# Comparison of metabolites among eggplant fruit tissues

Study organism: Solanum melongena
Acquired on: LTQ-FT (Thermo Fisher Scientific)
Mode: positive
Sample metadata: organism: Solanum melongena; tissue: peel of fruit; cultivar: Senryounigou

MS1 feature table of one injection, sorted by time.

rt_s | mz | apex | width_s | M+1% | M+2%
957 | 235.144 | 1.9e5 | 11 | 3 | -
957 | 469.281 | 5.6e4 | 11 | 35 | -
957 | 236.148 | 2.0e4 | 11 | - | -
957 | 117.571 | 9.3e3 | 9 | - | -
959 | 235.140 | 3.5e4 | 9 | 9 | -
959 | 235.146 | 3.2e4 | 11 | 9 | -
959 | 235.148 | 1.9e4 | 11 | 16 | -
959 | 235.139 | 1.6e4 | 11 | 19 | -
959 | 117.571 | 8.7e3 | 9 | - | -
959 | 235.150 | 8.4e3 | 11 | - | -
959 | 469.318 | 8.2e3 | 14 | 35 | -
959 | 448.172 | 7.9e3 | 9 | - | -
959 | 117.572 | 5.3e3 | 9 | - | -
959 | 235.135 | 4.8e3 | 13 | - | -
966 | 478.728 | 4.6e3 | 26 | - | -
968 | 235.181 | 6.0e3 | 13 | - | -
968 | 543.713 | 5.9e3 | 15 | 93 | -
974 | 1185.381 | 1.8e4 | 10 | 54 | 21
974 | 637.712 | 9.6e3 | 8 | 50 | -
974 | 380.032 | 5.1e3 | 51 | - | -
976 | 472.245 | 2.0e4 | 15 | 13 | -
976 | 205.097 | 8.7e3 | 15 | - | -
986 | 527.287 | 1.2e4 | 13 | - | -
986 | 646.717 | 7.3e3 | 10 | 77 | -
991 | 603.218 | 4.8e3 | 19 | - | -
994 | 265.154 | 1.7e5 | 9 | 8 | -
994 | 265.150 | 2.6e4 | 9 | - | -
994 | 502.255 | 2.2e4 | 21 | 45 | -
994 | 1187.394 | 6.2e3 | 11 | 72 | -
994 | 499.328 | 5.2e3 | 9 | - | -
996 | 747.279 | 6.3e3 | 36 | 65 | -
1000 | 472.245 | 6.8e3 | 7 | - | -
1002 | 1185.380 | 1.0e4 | 19 | 58 | -
1005 | 840.318 | 1.9e4 | 31 | 47 | 15
1005 | 653.725 | 9.4e3 | 10 | 86 | -
1007 | 609.281 | 2.3e4 | 484 | - | -
1007 | 810.918 | 1.2e4 | 621 | 12 | -
1007 | 822.309 | 1.1e4 | 50 | 42 | -
1012 | 585.292 | 5.0e3 | 13 | - | -
1020 | 235.180 | 9.4e3 | 29 | - | -
1020 | 824.324 | 4.7e3 | 17 | - | -
1020 | 856.352 | 4.5e3 | 9 | - | -
1024 | 474.260 | 5.3e5 | 10 | 6 | 2
1024 | 475.263 | 8.8e4 | 10 | 10 | -
1024 | 474.268 | 7.0e4 | 16 | 19 | 13
1024 | 237.128 | 2.7e4 | 10 | - | -
1024 | 237.126 | 2.0e4 | 10 | - | -
1024 | 829.597 | 1.9e4 | 14 | - | -
1024 | 829.797 | 1.4e4 | 16 | - | -
1024 | 691.164 | 1.4e4 | 12 | 65 | -
1024 | 475.247 | 1.2e4 | 10 | - | -
1024 | 237.130 | 7.6e3 | 8 | - | -
1024 | 828.795 | 7.0e3 | 15 | - | -
1024 | 1036.242 | 5.8e3 | 13 | 78 | -
1024 | 237.121 | 5.4e3 | 8 | - | -
1024 | 237.131 | 4.9e3 | 8 | - | -
1024 | 237.133 | 4.3e3 | 10 | - | -
1026 | 829.396 | 2.7e4 | 11 | - | -
1026 | 829.196 | 2.4e4 | 14 | 18 | -
1026 | 1035.992 | 6.2e3 | 9 | 73 | -
1026 | 357.118 | 5.6e3 | 10 | - | -
1028 | 828.996 | 1.8e4 | 16 | 34 | -
1028 | 690.996 | 1.0e4 | 9 | 127 | -
1028 | 374.145 | 6.5e3 | 8 | - | -
1030 | 469.245 | 6.2e3 | 10 | - | -
1036 | 900.017 | 5.4e3 | 12 | - | -
1038 | 376.038 | 1.0e4 | 160 | - | -
1040 | 1080.320 | 7.0e3 | 12 | 39 | -
1041 | 472.245 | 4.2e4 | 12 | 8 | -
1041 | 472.252 | 6.2e3 | 14 | - | -
1041 | 473.247 | 4.4e3 | 10 | - | -
1043 | 235.180 | 9.9e3 | 18 | 21 | -
1045 | 502.255 | 9.9e3 | 18 | 41 | -
1050 | 1102.702 | 5.5e3 | 49 | - | -
1050 | 428.162 | 4.6e3 | 8 | - | -
1051 | 534.281 | 3.9e4 | 10 | 17 | -
1051 | 726.225 | 3.6e4 | 16 | 48 | 11
1051 | 428.155 | 3.5e4 | 8 | - | -
1051 | 376.038 | 1.3e4 | 232 | - | -
1051 | 177.550 | 1.0e4 | 16 | 17 | -
1051 | 534.291 | 5.1e3 | 8 | - | -
1051 | 177.546 | 4.4e3 | 14 | - | -
1053 | 355.102 | 2.9e5 | 14 | 19 | 2
1053 | 355.094 | 4.7e4 | 14 | 18 | -
1053 | 355.106 | 3.8e4 | 12 | 17 | 15
1053 | 177.549 | 1.4e4 | 8 | 13 | -
1053 | 177.551 | 7.9e3 | 12 | 22 | -
1053 | 356.089 | 4.9e3 | 12 | - | -
1055 | 372.129 | 1.9e4 | 16 | 21 | -
1055 | 709.197 | 5.9e3 | 12 | - | -
1059 | 469.245 | 1.1e4 | 12 | 32 | -
1062 | 472.230 | 6.7e3 | 12 | - | -
1062 | 472.260 | 5.9e3 | 12 | - | -
1063 | 472.245 | 5.2e4 | 10 | 11 | -
1063 | 1117.081 | 8.1e3 | 8 | - | -
1063 | 1116.680 | 7.9e3 | 8 | 62 | -
1063 | 1116.883 | 7.2e3 | 12 | - | -
1063 | 1117.282 | 6.4e3 | 20 | - | -
1063 | 704.261 | 4.7e3 | 8 | - | -
1063 | 1117.482 | 4.4e3 | 14 | - | -
1063 | 930.901 | 4.3e3 | 6 | 108 | -
1067 | 708.738 | 4.4e3 | 25 | - | -
1071 | 504.253 | 3.4e4 | 10 | 16 | -
1071 | 504.288 | 2.0e4 | 10 | - | -
1071 | 504.281 | 1.8e4 | 10 | - | -
1071 | 504.245 | 1.7e4 | 10 | 34 | -
1071 | 504.299 | 5.7e3 | 14 | - | -
1071 | 907.894 | 5.3e3 | 17 | - | -
1073 | 504.270 | 2.3e5 | 10 | 28 | 6
1073 | 505.257 | 9.9e3 | 10 | - | -
1073 | 252.131 | 9.9e3 | 10 | - | -
1073 | 1089.072 | 8.7e3 | 8 | - | -
1073 | 1088.872 | 8.5e3 | 10 | - | -
1073 | 907.725 | 7.4e3 | 10 | - | -
1073 | 252.133 | 6.3e3 | 8 | - | -
1075 | 907.559 | 1.2e4 | 10 | - | -
1075 | 1088.670 | 5.6e3 | 15 | - | -
1077 | 829.196 | 4.9e3 | 19 | - | -
1080 | 695.748 | 1.3e4 | 12 | 74 | -
1080 | 1408.502 | 1.1e4 | 9 | 71 | -
1080 | 470.229 | 9.7e3 | 15 | - | -
1080 | 603.219 | 8.7e3 | 9 | - | -
1085 | 710.247 | 1.1e4 | 21 | 43 | -
1085 | 1436.497 | 5.9e3 | 37 | - | -
1085 | 724.210 | 5.7e3 | 17 | - | -
1087 | 707.182 | 1.7e4 | 17 | 55 | 15
1090 | 1100.277 | 5.4e3 | 9 | - | -
1092 | 1213.374 | 1.9e4 | 13 | 69 | 28
1092 | 709.745 | 1.7e4 | 19 | 28 | -
1092 | 1213.333 | 4.4e3 | 14 | 92 | -
1096 | 822.309 | 8.7e3 | 39 | - | -
1098 | 502.255 | 3.3e4 | 13 | 38 | -
1098 | 921.231 | 8.7e3 | 12 | 29 | -
1098 | 1387.378 | 7.8e3 | 7 | 111 | -
1098 | 954.288 | 6.5e3 | 14 | 49 | -
1098 | 459.599 | 5.7e3 | 10 | 56 | -
1098 | 502.238 | 4.8e3 | 7 | - | -
1100 | 919.249 | 4.6e5 | 10 | 54 | 20
1100 | 919.194 | 7.0e4 | 10 | 46 | 16
1100 | 459.612 | 2.8e4 | 10 | 48 | -
1100 | 459.619 | 2.2e4 | 12 | 59 | -
1100 | 235.180 | 1.2e4 | 69 | - | -
1100 | 459.627 | 1.1e4 | 8 | 30 | -
1100 | 920.338 | 8.1e3 | 10 | 34 | -
1100 | 459.592 | 8.1e3 | 10 | 41 | -
1100 | 920.120 | 6.5e3 | 10 | - | -
1100 | 459.606 | 5.2e3 | 10 | - | -
1100 | 459.585 | 5.2e3 | 8 | - | -
1100 | 306.406 | 4.8e3 | 7 | - | -
1101 | 1178.373 | 4.3e3 | 18 | 87 | -
1105 | 472.244 | 8.6e4 | 7 | 11 | -
1105 | 1406.485 | 5.8e3 | 12 | - | -
1106 | 472.253 | 9.4e3 | 11 | - | -
1106 | 1437.499 | 5.0e3 | 35 | - | -
1110 | 1157.384 | 1.1e4 | 8 | - | -
1112 | 710.247 | 8.7e3 | 25 | - | -
1115 | 937.262 | 2.3e4 | 9 | 39 | -
1115 | 689.318 | 7.5e3 | 18 | - | -
1117 | 473.166 | 7.2e3 | 19 | - | -
1122 | 1229.402 | 1.4e4 | 10 | - | -
1122 | 1213.374 | 6.6e3 | 16 | - | -
1124 | 1227.390 | 1.8e4 | 16 | - | -
1126 | 555.282 | 5.3e3 | 14 | - | -
1129 | 499.255 | 6.2e3 | 12 | - | -
1131 | 1155.369 | 4.8e4 | 10 | 56 | 20
1131 | 1181.350 | 1.6e4 | 12 | 57 | -
1131 | 1155.420 | 7.8e3 | 7 | - | -
1131 | 456.250 | 6.9e3 | 10 | - | -
1133 | 903.258 | 8.4e3 | 10 | 70 | -
1136 | 562.277 | 6.5e3 | 16 | - | -
1138 | 693.350 | 7.6e3 | 11 | - | -
1141 | 1227.390 | 5.0e4 | 11 | 61 | 22
1141 | 1069.029 | 8.4e3 | 8 | 132 | -
1141 | 1227.345 | 6.9e3 | 11 | 63 | -
1141 | 804.209 | 4.7e3 | 16 | - | -
1142 | 406.113 | 5.3e4 | 11 | 38 | -
1142 | 695.366 | 2.9e4 | 11 | 41 | -
1142 | 406.120 | 1.1e4 | 11 | - | -
1142 | 406.102 | 1.1e4 | 8 | 24 | -
1142 | 406.091 | 9.4e3 | 8 | - | -
1142 | 406.106 | 7.9e3 | 8 | 33 | -
1142 | 406.097 | 7.3e3 | 8 | - | -
1142 | 406.126 | 6.8e3 | 11 | - | -
1142 | 1227.286 | 4.4e3 | 8 | - | -
1144 | 235.180 | 1.3e4 | 38 | - | -
1149 | 617.236 | 1.0e4 | 10 | - | -
1149 | 965.259 | 8.0e3 | 16 | 28 | -
1149 | 803.204 | 7.9e3 | 16 | - | -
1149 | 982.284 | 5.5e3 | 13 | - | -
1152 | 822.309 | 5.4e3 | 17 | - | -
1157 | 963.151 | 3.4e4 | 10 | - | -
1162 | 235.181 | 1.1e4 | 18 | 20 | -
1162 | 710.247 | 7.3e3 | 16 | - | -
1167 | 339.108 | 7.8e3 | 13 | - | -
1170 | 1215.391 | 7.7e3 | 10 | 59 | -
1172 | 680.743 | 2.1e4 | 10 | 62 | -
1172 | 1378.492 | 1.2e4 | 10 | 72 | -
1175 | 725.377 | 1.2e4 | 10 | - | -
1177 | 757.199 | 5.2e3 | 15 | - | -
1180 | 1376.478 | 5.4e3 | 22 | 75 | -
